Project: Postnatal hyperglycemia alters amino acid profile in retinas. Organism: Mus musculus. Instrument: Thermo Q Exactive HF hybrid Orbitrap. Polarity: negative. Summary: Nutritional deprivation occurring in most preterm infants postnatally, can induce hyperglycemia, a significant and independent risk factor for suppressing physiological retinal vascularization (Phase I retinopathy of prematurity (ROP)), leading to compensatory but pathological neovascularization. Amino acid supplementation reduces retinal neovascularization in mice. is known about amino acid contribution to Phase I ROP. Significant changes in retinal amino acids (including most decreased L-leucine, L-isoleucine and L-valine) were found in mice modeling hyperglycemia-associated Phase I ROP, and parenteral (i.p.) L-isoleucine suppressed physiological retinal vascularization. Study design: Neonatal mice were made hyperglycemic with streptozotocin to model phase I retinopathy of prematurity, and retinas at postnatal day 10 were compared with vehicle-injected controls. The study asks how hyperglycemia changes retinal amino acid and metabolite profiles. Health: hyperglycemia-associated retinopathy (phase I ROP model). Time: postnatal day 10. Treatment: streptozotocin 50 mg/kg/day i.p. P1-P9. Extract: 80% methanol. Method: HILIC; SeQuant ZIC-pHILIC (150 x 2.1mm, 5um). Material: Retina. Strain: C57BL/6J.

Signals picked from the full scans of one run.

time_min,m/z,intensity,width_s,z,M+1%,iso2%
9.76,158.0448,2.2e5,11,1,5,-
9.79,245.0426,2.5e6,13,1,6,1
9.81,149.0444,2.5e5,13,1,5,-
9.85,179.0551,5.3e5,16,1,5,1
9.88,307.0667,3.1e5,12,1,10,-
9.90,383.1140,3.8e5,15,1,14,4
9.92,111.0075,2.8e5,105,-,-,-
9.94,123.9009,4.5e5,22,-,-,-
9.97,320.0918,2.7e5,15,1,12,5
10.06,215.0320,1.7e6,18,1,5,33
10.08,258.9818,2.8e5,15,1,6,102
10.12,270.9455,2.1e6,16,1,7,102
10.15,165.0394,1.0e6,17,1,4,1
10.15,80.9156,7.8e5,16,-,-,-
10.15,78.9177,6.4e5,16,-,-,-
10.17,145.0131,8.2e5,17,1,5,1
10.20,92.9268,5.9e5,16,-,-,-
10.20,94.9239,3.5e5,16,-,-,-
10.20,208.9338,3.2e5,25,-,-,-
10.20,326.0645,3.1e5,10,1,15,32
10.20,290.0879,2.3e5,12,1,14,-
10.22,226.9957,1.9e7,20,1,0,34
10.22,96.9685,1.1e7,16,1,0,38
10.22,227.9991,1.1e6,21,-,-,-
10.22,226.0118,8.7e5,21,-,-,-
10.22,173.0081,7.6e5,18,1,5,-
10.22,170.8322,7.0e5,22,1,5,50
10.22,168.8352,4.3e5,22,-,-,-
10.22,189.0032,4.3e5,14,1,8,-
10.22,228.0086,2.9e5,20,-,-,-
10.22,117.0181,2.5e5,16,1,3,-
10.22,236.9622,2.3e5,13,1,5,95
10.24,157.0356,3.5e6,16,1,4,1
10.24,208.9850,1.3e6,20,1,5,28
10.24,193.0125,7.3e5,13,1,4,29
10.24,99.0075,6.7e5,54,-,-,-
10.24,142.9974,6.3e5,23,1,6,-
10.24,134.8638,3.6e5,27,-,-,-
10.29,197.8071,4.0e6,6,-,-,-
10.29,195.8101,3.3e6,6,-,-,-
10.29,199.8041,1.9e6,6,-,-,-
10.29,217.0477,1.2e6,14,1,6,29
10.29,160.8409,1.1e6,6,-,-,-
10.29,112.9844,1.1e6,57,-,-,-
10.29,162.8380,1.1e6,6,-,-,-
10.29,132.8666,6.7e5,29,-,-,-
10.29,201.8012,3.7e5,6,-,-,-
10.29,164.8351,3.0e5,6,-,-,-
10.32,146.0447,7.2e5,14,1,5,-
10.32,308.0984,5.9e5,15,1,12,4
10.34,115.0025,2.7e5,22,1,5,-
10.41,181.0708,1.2e6,15,1,6,-
10.43,275.0536,2.0e5,15,1,9,38
10.48,123.9009,5.0e5,47,-,-,-
10.48,102.0548,4.8e5,17,1,4,-
10.52,112.9867,2.7e5,55,-,-,-
10.52,172.0718,2.4e5,17,1,6,-
10.55,195.0501,5.7e6,16,1,6,1
10.55,111.0075,5.0e5,57,-,-,-
10.55,387.0779,3.9e5,13,1,12,3
10.57,347.0253,2.5e5,21,1,12,-
10.60,383.0464,2.7e5,21,1,14,-
10.60,189.0872,2.1e5,15,1,8,-
10.62,254.0149,8.3e5,21,1,6,2
10.64,165.0393,2.1e6,15,1,4,1
10.69,181.0279,1.2e6,14,1,4,4
10.69,209.0295,3.4e5,24,1,6,-
10.69,382.5502,2.2e5,14,1,4,-
10.73,179.0551,5.3e5,18,1,5,-
10.73,106.0398,5.0e5,10,-,-,-
10.75,346.0554,2.6e6,15,1,10,1
10.75,147.0287,7.6e5,27,1,5,-
10.75,71.0126,4.6e5,30,1,2,-
10.75,101.0232,2.6e5,21,-,-,-
10.78,298.1139,1.1e6,11,1,10,-
10.78,294.0286,5.2e5,15,1,7,6
10.78,146.0447,2.3e5,15,1,5,-
10.80,310.0777,1.6e6,12,1,9,2
10.80,292.0671,6.0e5,14,1,10,-
10.80,367.1050,3.5e5,12,1,13,-
10.80,139.9834,3.5e5,15,-,-,-
10.83,118.0497,5.4e6,14,1,4,1
10.83,123.0602,5.0e5,14,-,-,-
10.83,334.1253,2.0e5,12,1,16,-
10.85,130.0500,1.3e6,14,-,-,-
10.85,346.0888,2.8e5,14,1,13,-
10.88,318.0955,2.7e6,15,1,8,2
10.88,171.0054,1.3e6,15,1,3,-
10.88,328.0783,3.5e5,12,1,12,-
10.88,256.0951,3.2e5,15,-,-,-
10.88,88.0245,2.9e5,4,-,-,-
10.88,197.0211,2.8e5,13,-,-,-
10.90,131.0580,2.6e5,8,-,-,-
10.92,165.0182,8.8e6,15,1,7,1
10.92,154.0611,5.5e6,18,1,5,-
10.92,121.0283,1.3e6,15,1,6,-
10.92,387.1648,1.2e6,12,1,13,2
10.92,88.0240,4.7e5,9,1,4,-
10.92,88.0537,3.8e5,6,1,4,-
10.95,310.1252,6.9e5,21,1,10,1
